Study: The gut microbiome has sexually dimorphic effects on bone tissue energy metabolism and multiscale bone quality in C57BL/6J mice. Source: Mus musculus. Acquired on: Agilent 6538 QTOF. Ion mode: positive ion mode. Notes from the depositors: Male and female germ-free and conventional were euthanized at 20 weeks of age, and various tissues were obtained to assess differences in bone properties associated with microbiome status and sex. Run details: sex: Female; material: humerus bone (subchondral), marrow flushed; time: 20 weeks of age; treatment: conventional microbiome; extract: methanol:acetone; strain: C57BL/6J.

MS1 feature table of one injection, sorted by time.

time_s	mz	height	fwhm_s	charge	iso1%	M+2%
552	734.567	1.3e3	7	-	-	-
552	124.191	1.2e3	8	-	-	-
553	226.152	2.0e3	31	-	-	-
554	221.015	5.0e3	8	-	-	-
554	112.987	2.8e3	12	-	-	-
554	174.874	2.5e3	139	-	-	-
554	186.105	2.1e3	12	-	-	-
554	241.877	1.3e3	12	-	-	-
556	184.070	5.0e3	10	-	-	-
556	111.943	3.7e3	15	-	-	-
556	111.513	3.4e3	5	-	-	-
556	342.058	1.8e3	7	-	-	-
556	124.183	1.3e3	14	-	-	-
557	124.998	3.2e3	11	-	-	-
557	120.097	1.8e3	18	-	-	-
557	246.857	1.7e3	35	-	-	-
557	296.062	1.5e3	8	-	-	-
559	128.960	2.5e3	12	-	-	-
559	124.175	1.5e3	44	-	-	-
560	128.948	2.3e3	75	-	-	-
561	213.886	1.1e3	12	-	-	-
563	166.128	2.4e3	69	-	-	-
563	122.141	1.1e3	14	-	-	-
564	204.889	2.7e3	33	-	-	-
564	116.951	1.7e3	31	-	-	-
564	159.965	1.5e3	33	-	-	-
564	123.027	9.7e2	12	-	-	-
565	220.880	2.3e3	18	-	-	-
565	124.994	1.5e3	8	-	-	-
565	116.970	1.2e3	19	-	-	-
567	215.119	1.8e3	16	-	-	-
567	186.100	1.7e3	10	-	-	-
567	124.322	1.1e3	11	-	-	-
568	175.915	2.9e3	155	-	-	-
569	130.155	1.8e3	208	-	-	-
569	102.940	1.7e3	15	-	-	-
569	241.125	1.5e3	11	-	-	-
572	126.965	5.2e3	14	-	-	-
576	108.961	4.4e3	10	-	-	-
576	285.276	1.5e3	18	-	-	-
576	112.109	1.2e3	14	-	-	-
579	108.957	4.2e3	18	-	-	-
580	102.053	1.9e3	25	-	-	-
580	120.907	1.6e3	8	-	-	-
580	124.202	1.3e3	20	-	-	-
580	124.249	1.2e3	12	-	-	-
580	161.101	1.0e3	12	-	-	-
582	113.939	2.4e3	37	-	-	-
582	185.095	1.2e3	12	-	-	-
584	241.125	1.5e3	23	-	-	-
586	166.133	1.9e3	20	-	-	-
586	220.860	1.5e3	14	-	-	-
586	186.105	1.4e3	26	-	-	-
587	139.121	2.7e3	12	-	-	-
587	124.210	1.2e3	19	-	-	-
589	126.961	4.3e3	34	-	-	-
593	193.928	2.1e3	59	-	-	-
593	172.861	1.9e3	29	-	-	-
593	215.119	1.4e3	8	-	-	-
593	148.093	1.4e3	27	-	-	-
593	186.100	1.4e3	16	-	-	-
594	158.959	2.0e3	42	-	-	-
594	158.946	1.8e3	45	-	-	-
594	125.960	1.3e3	10	-	-	-
594	112.109	1.0e3	14	-	-	-
595	141.957	3.9e3	69	-	-	-
597	241.877	2.2e3	30	-	-	-
597	149.935	1.3e3	14	-	-	-
597	272.873	1.3e3	27	-	-	-
598	123.966	4.7e3	16	-	-	-
598	100.939	1.4e3	7	-	-	-
598	194.932	1.4e3	18	-	-	-
599	213.886	1.9e3	80	-	-	-
599	126.997	1.8e3	87	-	-	-
601	246.857	1.3e3	33	-	-	-
602	131.959	1.1e3	11	-	-	-
604	108.961	4.3e3	5	-	-	-
604	178.884	1.4e3	10	-	-	-
605	220.875	1.7e3	16	-	-	-
606	175.118	1.6e3	71	-	-	-
606	198.121	1.1e3	12	-	-	-
608	166.133	2.4e3	16	-	-	-
608	124.160	1.6e3	18	-	-	-
609	215.119	1.4e3	10	-	-	-
609	124.318	8.2e2	8	-	-	-
610	204.884	2.6e3	22	-	-	-
610	193.923	2.3e3	25	-	-	-
612	108.077	3.7e3	61	-	-	-
612	164.925	2.3e3	40	-	-	-
612	245.095	2.2e3	89	-	-	-
612	132.063	1.6e3	12	-	-	-
612	124.175	1.2e3	10	-	-	-
612	197.886	1.1e3	14	-	-	-
613	115.960	3.7e3	8	-	-	-
613	194.932	1.5e3	48	-	-	-
614	114.918	2.8e3	16	-	-	-
614	124.241	9.2e2	11	-	-	-
616	204.889	2.5e3	18	-	-	-
616	221.874	1.6e3	45	-	-	-
616	116.951	1.3e3	15	-	-	-
